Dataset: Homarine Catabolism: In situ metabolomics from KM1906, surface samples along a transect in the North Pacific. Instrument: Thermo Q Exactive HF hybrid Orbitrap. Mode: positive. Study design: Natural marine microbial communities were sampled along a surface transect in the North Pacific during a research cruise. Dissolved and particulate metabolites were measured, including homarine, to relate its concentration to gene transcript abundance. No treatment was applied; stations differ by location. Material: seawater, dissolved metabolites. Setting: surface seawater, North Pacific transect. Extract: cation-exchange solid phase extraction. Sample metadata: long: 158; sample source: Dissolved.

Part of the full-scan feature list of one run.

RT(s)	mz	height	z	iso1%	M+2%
576	122.081	2.0e4	-	-	-
576	148.039	1.7e4	-	-	-
576	246.099	1.6e4	-	-	-
577	141.091	2.1e4	-	-	-
577	140.021	1.7e4	-	-	-
578	136.051	5.2e4	-	-	-
578	133.105	2.1e4	-	-	-
580	160.097	2.4e4	-	-	-
580	148.097	1.9e4	-	-	-
580	107.061	1.6e4	-	-	-
580	125.082	1.5e4	-	-	-
581	198.128	1.7e4	-	-	-
581	445.165	1.5e4	-	-	-
582	151.062	4.0e4	-	-	-
582	304.900	1.6e4	-	-	-
583	102.055	2.3e4	-	-	-
583	247.049	2.0e4	-	-	-
583	150.091	1.7e4	-	-	-
583	202.144	1.6e4	-	-	-
583	479.865	1.6e4	-	-	-
583	106.972	1.5e4	-	-	-
583	130.061	1.5e4	-	-	-
583	145.097	1.5e4	-	-	-
584	212.033	3.8e4	-	-	-
584	207.028	1.8e4	-	-	-
584	136.062	1.7e4	-	-	-
584	130.134	1.5e4	-	-	-
584	392.961	1.8e4	-	-	-
584	398.913	1.7e4	-	-	-
584	244.061	1.7e4	-	-	-
584	158.081	1.6e4	-	-	-
584	201.087	1.6e4	-	-	-
584	179.064	1.5e4	-	-	-
584	353.266	1.4e4	-	-	-
585	162.113	3.8e4	-	-	-
585	214.984	2.4e4	-	-	-
585	318.939	1.8e4	-	-	-
585	166.053	1.7e4	-	-	-
585	74.024	1.6e4	-	-	-
586	253.029	2.5e4	-	-	-
586	71.050	1.8e4	-	-	-
586	124.100	1.7e4	-	-	-
586	117.066	1.6e4	-	-	-
587	400.974	3.5e4	-	-	-
587	193.050	2.8e4	-	-	-
587	224.113	2.0e4	-	-	-
587	78.046	1.6e4	-	-	-
587	126.092	1.6e4	-	-	-
587	68.050	1.5e4	-	-	-
588	357.880	2.1e4	-	-	-
588	73.085	1.4e4	-	-	-
589	355.368	3.3e4	-	-	-
589	430.025	1.6e4	-	-	-
589	157.122	1.6e4	-	-	-
589	154.086	1.6e4	-	-	-
590	456.883	1.6e4	-	-	-
590	140.107	1.5e4	-	-	-
591	187.144	3.0e4	-	-	-
591	75.094	2.1e4	-	-	-
591	422.956	2.0e4	-	-	-
591	228.123	1.7e4	-	-	-
591	125.082	1.5e4	-	-	-
592	136.047	3.3e4	-	-	-
592	107.061	1.9e4	-	-	-
592	153.077	1.8e4	-	-	-
592	188.092	1.7e4	-	-	-
592	164.971	1.7e4	-	-	-
593	146.980	8.7e4	-	-	-
593	156.991	8.0e4	-	-	-
593	179.074	7.1e4	-	-	-
593	158.986	2.3e4	-	-	-
593	124.040	1.6e4	-	-	-
594	143.045	2.1e4	-	-	-
594	123.067	2.0e4	-	-	-
594	369.135	1.6e4	-	-	-
594	115.087	1.5e4	-	-	-
595	536.166	2.9e4	-	-	-
595	146.118	2.4e4	-	-	-
595	188.027	2.0e4	-	-	-
595	227.278	1.8e4	-	-	-
595	366.373	1.5e4	-	-	-
596	231.159	1.7e4	-	-	-
596	105.068	1.6e4	-	-	-
596	680.482	1.6e4	-	-	-
596	131.082	1.5e4	-	-	-
596	140.143	1.5e4	-	-	-
598	256.059	2.5e4	-	-	-
598	170.118	1.5e4	-	-	-
598	141.113	6.0e4	-	-	-
599	122.060	1.9e4	-	-	-
599	106.075	1.6e4	-	-	-
600	316.188	4.1e4	-	-	-
600	126.092	1.9e4	-	-	-
600	166.975	1.9e4	-	-	-
600	142.086	1.7e4	-	-	-
600	188.128	1.7e4	-	-	-
600	145.097	1.6e4	-	-	-
600	130.065	1.5e4	-	-	-
600	160.133	1.5e4	-	-	-
600	130.134	1.5e4	-	-	-
600	124.051	1.5e4	-	-	-
601	171.102	1.8e4	-	-	-
601	226.035	1.7e4	-	-	-
601	343.154	1.6e4	-	-	-
602	213.094	1.7e4	-	-	-
602	140.037	1.6e4	-	-	-
603	154.050	6.6e4	-	-	-
604	236.149	3.7e4	-	-	-
605	108.045	2.1e4	-	-	-
605	136.039	1.9e4	-	-	-
605	291.965	1.7e4	-	-	-
606	155.118	1.7e4	-	-	-
606	139.075	1.5e4	-	-	-
607	239.026	2.8e4	-	-	-
607	417.847	1.6e4	-	-	-
609	170.154	1.5e4	-	-	-
611	104.107	5.2e4	-	-	-
611	162.076	2.9e4	-	-	-
611	257.037	2.6e4	-	-	-
611	182.048	2.3e4	-	-	-
611	230.085	2.2e4	-	-	-
611	244.264	1.5e4	-	-	-
612	205.068	2.7e4	-	-	-
612	476.891	1.8e4	-	-	-
612	274.932	1.7e4	-	-	-
612	185.154	1.7e4	-	-	-
612	384.359	1.6e4	-	-	-
612	249.185	1.5e4	-	-	-
612	82.066	1.5e4	-	-	-
612	193.095	3.1e4	-	-	-
613	211.048	2.3e4	-	-	-
613	304.900	1.5e4	-	-	-
614	332.186	1.7e4	-	-	-
614	140.107	1.7e4	-	-	-
614	210.930	1.6e4	-	-	-
615	102.067	1.6e4	-	-	-
615	322.867	1.5e4	-	-	-
615	140.037	1.5e4	-	-	-
616	136.112	1.9e4	-	-	-
616	314.147	1.8e4	-	-	-
616	185.117	1.6e4	-	-	-
616	183.102	1.6e4	-	-	-
616	211.097	1.5e4	-	-	-
616	192.138	1.5e4	-	-	-
617	159.077	2.5e4	-	-	-
617	125.096	1.9e4	-	-	-
617	227.277	1.6e4	-	-	-
618	90.056	7.2e4	-	-	-
618	70.041	2.1e4	-	-	-
618	107.061	1.8e4	-	-	-
618	353.936	1.6e4	-	-	-
619	220.925	1.7e4	-	-	-
619	114.067	1.6e4	-	-	-
619	158.096	1.5e4	-	-	-
620	402.885	2.2e4	-	-	-
620	212.165	1.7e4	-	-	-
621	111.067	4.2e4	-	-	-
621	141.955	4.1e4	-	-	-
621	130.134	1.8e4	-	-	-
621	261.144	1.7e4	-	-	-
622	134.081	3.5e4	-	-	-
622	366.373	1.6e4	-	-	-
622	118.998	1.6e4	-	-	-
622	140.143	1.5e4	-	-	-
623	120.066	4.8e4	-	-	-
623	151.097	1.8e4	-	-	-
623	88.022	1.6e4	-	-	-
624	266.100	2.3e4	-	-	-
624	157.122	1.9e4	-	-	-
624	128.107	1.8e4	-	-	-
624	136.062	1.7e4	-	-	-
624	111.117	1.5e4	-	-	-
625	116.002	1.7e4	-	-	-
625	222.950	1.7e4	-	-	-
625	157.170	1.6e4	-	-	-
625	127.112	1.6e4	-	-	-
625	368.098	1.5e4	-	-	-
625	140.980	1.5e4	-	-	-
625	179.064	1.5e4	-	-	-
626	196.976	2.1e4	-	-	-
626	106.075	1.7e4	-	-	-
626	106.053	1.7e4	-	-	-
627	267.002	4.1e4	-	-	-
627	240.065	2.2e4	-	-	-
627	291.069	1.9e4	-	-	-
627	102.055	1.7e4	-	-	-
628	223.038	3.1e4	-	-	-
628	203.103	3.0e4	-	-	-
629	245.020	3.7e4	-	-	-
629	109.065	1.6e4	-	-	-
629	422.870	1.6e4	-	-	-
629	480.862	1.6e4	-	-	-
629	189.123	1.6e4	-	-	-
629	73.040	1.5e4	-	-	-
630	126.066	2.2e4	-	-	-
630	130.134	2.0e4	-	-	-
630	318.896	1.9e4	-	-	-
630	106.972	1.7e4	-	-	-
630	147.080	1.7e4	-	-	-
631	176.092	3.6e4	-	-	-
631	360.852	1.8e4	-	-	-
631	354.939	1.8e4	-	-	-
631	95.019	1.7e4	-	-	-
631	319.930	1.6e4	-	-	-
632	300.977	2.0e4	-	-	-
632	105.069	1.5e4	-	-	-
633	398.913	1.8e4	-	-	-
633	115.050	1.5e4	-	-	-
634	145.097	1.7e4	-	-	-
635	250.129	2.0e4	-	-	-
635	479.865	1.9e4	-	-	-
636	152.128	2.0e4	-	-	-
637	356.280	1.7e4	-	-	-
638	274.894	1.8e4	-	-	-
638	249.185	1.7e4	-	-	-
638	417.847	1.6e4	-	-	-
638	101.080	1.5e4	-	-	-
639	188.948	1.6e4	-	-	-
639	230.175	1.5e4	-	-	-
640	162.984	2.5e4	-	-	-
641	369.958	2.5e4	-	-	-
641	169.086	1.5e4	-	-	-
642	129.041	2.7e4	-	-	-
642	375.887	2.2e4	-	-	-
642	529.928	2.1e4	-	-	-
642	249.013	1.9e4	-	-	-
642	154.025	1.9e4	-	-	-
642	398.913	1.7e4	-	-	-
642	107.061	1.5e4	-	-	-
643	214.004	5.3e4	-	-	-
643	385.099	2.2e4	-	-	-
643	274.932	1.8e4	-	-	-
643	159.065	1.7e4	-	-	-
643	116.053	1.6e4	-	-	-
644	171.074	4.5e4	-	-	-
644	252.144	3.8e4	-	-	-
644	215.038	3.7e4	-	-	-
644	124.039	3.3e4	-	-	-
644	325.033	2.1e4	-	-	-
644	115.087	1.8e4	-	-	-
644	136.076	1.8e4	-	-	-
644	147.074	2.8e4	-	-	-
644	279.975	2.4e4	-	-	-
644	357.099	1.9e4	-	-	-
644	189.985	1.8e4	-	-	-
644	227.201	1.5e4	-	-	-
644	300.977	1.5e4	-	-	-
644	153.127	1.5e4	-	-	-
644	129.091	1.5e4	-	-	-
646	176.007	1.8e4	-	-	-
646	73.085	1.6e4	-	-	-
647	95.019	1.9e4	-	-	-
647	420.332	1.8e4	-	-	-
647	227.278	1.8e4	-	-	-
647	114.066	1.6e4	-	-	-
648	193.053	8.5e4	-	-	-
648	211.097	2.2e4	-	-	-
648	246.099	1.8e4	-	-	-
648	140.107	1.7e4	-	-	-
648	288.290	1.6e4	-	-	-
649	84.058	3.7e4	-	-	-
649	185.117	1.5e4	-	-	-
650	179.056	7.9e4	-	-	-
650	95.079	2.1e4	-	-	-
650	332.186	1.5e4	-	-	-
651	314.147	1.5e4	-	-	-
652	188.128	1.7e4	-	-	-
653	343.054	5.0e4	-	-	-
653	94.042	3.3e4	-	-	-
653	124.051	1.9e4	-	-	-
653	456.883	1.8e4	-	-	-
653	89.060	1.7e4	-	-	-
653	276.977	1.5e4	-	-	-
654	179.074	7.6e4	-	-	-
654	171.051	6.3e4	-	-	-
654	225.087	1.8e4	-	-	-
655	201.038	2.6e4	-	-	-
655	174.994	1.9e4	-	-	-
656	107.967	3.9e4	-	-	-
656	245.113	3.1e4	-	-	-
656	158.071	1.8e4	-	-	-
656	131.082	1.6e4	-	-	-
657	112.072	3.9e4	-	-	-
657	332.985	3.0e4	-	-	-
657	243.002	2.3e4	-	-	-
657	94.071	2.1e4	-	-	-
657	197.096	1.7e4	-	-	-
658	134.100	4.2e4	-	-	-
658	177.030	4.1e4	-	-	-
658	141.955	2.0e4	-	-	-
658	227.279	1.6e4	-	-	-
658	266.181	1.4e4	-	-	-
658	478.865	7.3e4	-	-	-
658	212.040	3.3e4	-	-	-
658	110.060	2.3e4	-	-	-
658	84.081	1.7e4	-	-	-
658	105.070	1.7e4	-	-	-
658	115.087	1.5e4	-	-	-
658	132.066	1.5e4	-	-	-
659	96.056	6.4e4	-	-	-
659	85.051	5.4e4	-	-	-
659	120.056	4.5e4	-	-	-
659	107.061	3.1e4	-	-	-
659	106.066	3.0e4	-	-	-
659	120.081	1.9e4	-	-	-
659	122.060	1.8e4	-	-	-
659	160.181	1.7e4	-	-	-
659	198.149	1.7e4	-	-	-
659	108.045	1.6e4	-	-	-
659	183.102	1.5e4	-	-	-
660	110.072	6.0e4	-	-	-
660	123.055	3.9e4	-	-	-
660	69.045	3.9e4	-	-	-
660	101.108	3.8e4	-	-	-
660	213.074	3.7e4	-	-	-
660	480.863	1.9e4	-	-	-
660	282.995	1.8e4	-	-	-
660	436.343	1.8e4	-	-	-
660	254.101	1.7e4	-	-	-
660	158.081	1.5e4	-	-	-
661	261.121	5.3e4	-	-	-
661	556.843	3.0e4	-	-	-
661	73.085	1.8e4	-	-	-
661	157.122	1.5e4	-	-	-
662	574.853	1.9e4	-	-	-
662	340.348	1.7e4	-	-	-
663	77.039	3.1e4	-	-	-
663	179.064	2.4e4	-	-	-
663	227.276	2.2e4	-	-	-
663	358.201	1.9e4	-	-	-
663	381.298	1.9e4	-	-	-
663	102.067	1.8e4	-	-	-
663	360.324	1.7e4	-	-	-
663	202.144	1.7e4	-	-	-
663	129.091	1.5e4	-	-	-
663	140.143	1.5e4	-	-	-
663	319.930	1.5e4	-	-	-
664	360.150	2.2e4	-	-	-
664	97.051	2.1e4	-	-	-
664	139.075	1.9e4	-	-	-
664	452.881	1.7e4	-	-	-
664	134.081	1.6e4	-	-	-
665	141.113	6.8e4	-	-	-
665	335.978	4.9e4	-	-	-
665	476.892	2.5e4	-	-	-
665	366.109	2.2e4	-	-	-
665	209.048	2.1e4	-	-	-
665	304.900	1.7e4	-	-	-
665	332.186	1.6e4	-	-	-
665	213.279	1.5e4	-	-	-
666	151.062	3.5e4	-	-	-
666	129.066	3.0e4	-	-	-
666	479.865	2.6e4	-	-	-
666	473.897	2.3e4	-	-	-
666	369.135	2.1e4	-	-	-
666	200.968	1.8e4	-	-	-
666	252.046	1.7e4	-	-	-
666	128.082	1.6e4	-	-	-
666	99.067	1.6e4	-	-	-
666	343.154	1.5e4	-	-	-
667	338.870	4.5e4	-	-	-
667	144.081	2.6e4	-	-	-
667	114.067	2.0e4	-	-	-
667	219.936	1.8e4	-	-	-
667	476.814	1.7e4	-	-	-
667	106.053	1.6e4	-	-	-
667	130.065	1.5e4	-	-	-
668	170.154	2.0e4	-	-	-
668	75.094	1.9e4	-	-	-
668	124.051	1.7e4	-	-	-
668	284.295	1.5e4	-	-	-
669	390.964	1.7e4	-	-	-
669	498.796	1.5e4	-	-	-
669	242.223	1.5e4	-	-	-
669	135.067	1.5e4	-	-	-
670	294.877	1.9e4	-	-	-
671	416.847	5.3e4	-	-	-
671	438.829	3.8e4	-	-	-
671	194.045	2.5e4	-	-	-
671	136.062	1.7e4	-	-	-
672	396.395	2.0e4	-	-	-
672	413.872	1.9e4	-	-	-
672	185.154	1.8e4	-	-	-
672	102.034	1.5e4	-	-	-
672	340.867	1.5e4	-	-	-
673	334.090	1.8e4	-	-	-
673	212.165	1.6e4	-	-	-
674	60.058	6.1e4	-	-	-
674	210.998	4.3e4	-	-	-
674	153.127	1.6e4	-	-	-
675	354.099	3.7e4	-	-	-
675	246.108	1.6e4	-	-	-
676	105.043	6.9e4	-	-	-
676	360.852	2.6e4	-	-	-
676	238.986	2.5e4	-	-	-
676	120.066	2.2e4	-	-	-
676	398.913	1.9e4	-	-	-
676	193.002	1.8e4	-	-	-
676	318.896	1.7e4	-	-	-
676	268.893	1.5e4	-	-	-
